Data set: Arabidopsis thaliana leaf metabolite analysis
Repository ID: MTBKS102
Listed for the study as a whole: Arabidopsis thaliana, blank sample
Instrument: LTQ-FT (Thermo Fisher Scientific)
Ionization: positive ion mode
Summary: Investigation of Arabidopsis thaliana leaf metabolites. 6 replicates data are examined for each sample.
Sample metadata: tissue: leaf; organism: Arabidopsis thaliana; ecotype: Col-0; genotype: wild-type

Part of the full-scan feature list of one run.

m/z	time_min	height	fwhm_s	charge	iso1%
684.631	5.12	3.0e4	7	-	-
212.852	5.12	2.0e4	8	-	-
382.773	5.12	2.0e4	8	-	-
466.734	5.12	1.6e4	5	-	-
600.669	5.12	1.4e4	8	-	-
550.696	5.12	1.2e4	8	-	-
892.508	5.12	1.2e4	6	-	-
342.819	5.14	3.8e4	7	-	-
594.703	5.14	2.1e4	6	-	-
646.674	5.14	1.6e4	6	-	-
464.736	5.15	4.2e4	9	-	-
800.583	5.15	2.6e4	7	-	-
632.659	5.15	2.4e4	8	-	-
884.545	5.15	1.9e4	6	-	-
1052.464	5.15	1.3e4	5	-	-
886.543	5.17	2.5e4	6	-	-
716.621	5.17	2.2e4	8	-	-
548.698	5.17	2.2e4	9	-	-
626.693	5.18	3.4e4	5	-	-
544.730	5.18	3.0e4	5	-	-
290.849	5.18	2.4e4	6	-	-
376.807	5.18	2.2e4	6	-	-
287.164	5.18	9.5e3	16	-	-
364.780	5.20	3.7e4	4	-	-
292.845	5.20	3.7e4	7	-	-
206.886	5.20	3.1e4	7	-	-
460.768	5.20	2.9e4	5	-	-
448.741	5.21	3.7e4	4	-	-
280.819	5.21	3.4e4	4	-	-
235.181	5.29	3.0e4	5	-	-
222.029	5.31	3.2e4	5	-	-
235.180	5.37	4.1e4	8	-	-
249.206	5.37	2.0e4	6	-	-
258.112	5.43	8.7e3	6	-	-
236.184	5.44	1.1e4	12	-	-
408.090	5.46	1.1e4	8	-	-
380.032	5.47	1.4e4	12	-	-
652.230	5.47	1.1e4	5	-	-
311.995	5.49	1.6e4	12	-	-
1103.701	5.51	1.0e4	9	-	-
490.177	5.52	3.6e4	11	-	-
396.259	5.52	1.4e4	7	-	-
381.079	5.52	1.1e4	6	-	-
309.004	5.54	5.7e3	13	-	-
394.111	5.57	2.3e4	10	-	-
377.041	5.57	5.0e3	6	-	-
307.995	5.57	3.9e3	7	-	-
464.048	5.58	8.7e3	7	-	-
497.058	5.60	7.6e3	4	-	-
236.184	5.61	1.2e4	8	-	-
325.113	5.63	9.8e3	7	-	-
1236.767	5.69	2.0e4	4	-	-
353.084	5.71	6.9e3	8	-	-
440.097	5.71	6.5e3	10	-	-
332.155	5.73	6.0e3	8	-	-
207.159	5.74	4.1e3	8	-	-
1139.596	5.76	2.9e3	9	1	74
1146.753	5.77	5.2e3	5	-	-
249.206	5.81	2.6e4	30	-	-
293.063	5.81	1.1e4	3	-	-
1126.685	5.82	4.8e3	8	-	-
272.134	5.85	1.1e4	7	-	-
1103.703	5.85	9.3e3	12	-	-
746.328	5.87	2.8e4	7	1	31
293.063	5.87	2.5e4	6	-	-
277.089	5.87	8.4e3	7	-	-
378.039	5.87	4.3e3	6	-	-
814.988	5.89	6.2e3	8	-	-
249.206	5.90	2.5e4	8	1	21
377.041	5.90	5.0e3	12	-	-
818.982	5.90	4.4e3	10	-	-
607.265	5.92	7.5e3	20	-	-
458.187	5.96	1.2e4	5	-	-
527.158	5.98	2.3e4	6	-	-
953.423	5.98	9.5e3	9	-	-
543.132	5.99	3.7e4	8	-	-
308.001	5.99	2.3e4	9	-	-
381.072	5.99	8.5e3	13	-	-
875.270	6.01	1.8e4	4	-	-
504.192	6.01	1.7e4	5	-	-
325.113	6.02	3.7e4	7	-	-
533.155	6.02	1.1e4	5	-	-
702.266	6.02	1.1e4	6	-	-
1128.298	6.02	7.5e3	5	-	-
707.221	6.04	2.3e4	7	-	-
739.159	6.04	1.7e4	9	-	-
786.182	6.06	3.6e4	8	1	31
427.076	6.06	8.6e3	9	-	-
308.001	6.13	3.0e4	7	-	-
1140.654	6.13	2.4e4	20	1	47
1125.684	6.15	1.6e4	19	-	-
242.087	6.18	7.8e3	10	-	-
249.206	6.21	2.6e4	18	-	-
1146.753	6.21	9.6e3	9	-	-
609.291	6.23	1.4e4	7	-	-
236.184	6.23	1.3e4	19	-	-
263.016	6.23	8.3e3	7	-	-
376.042	6.23	6.5e3	15	-	-
560.079	6.24	3.7e4	7	-	-
610.284	6.24	3.0e4	17	-	-
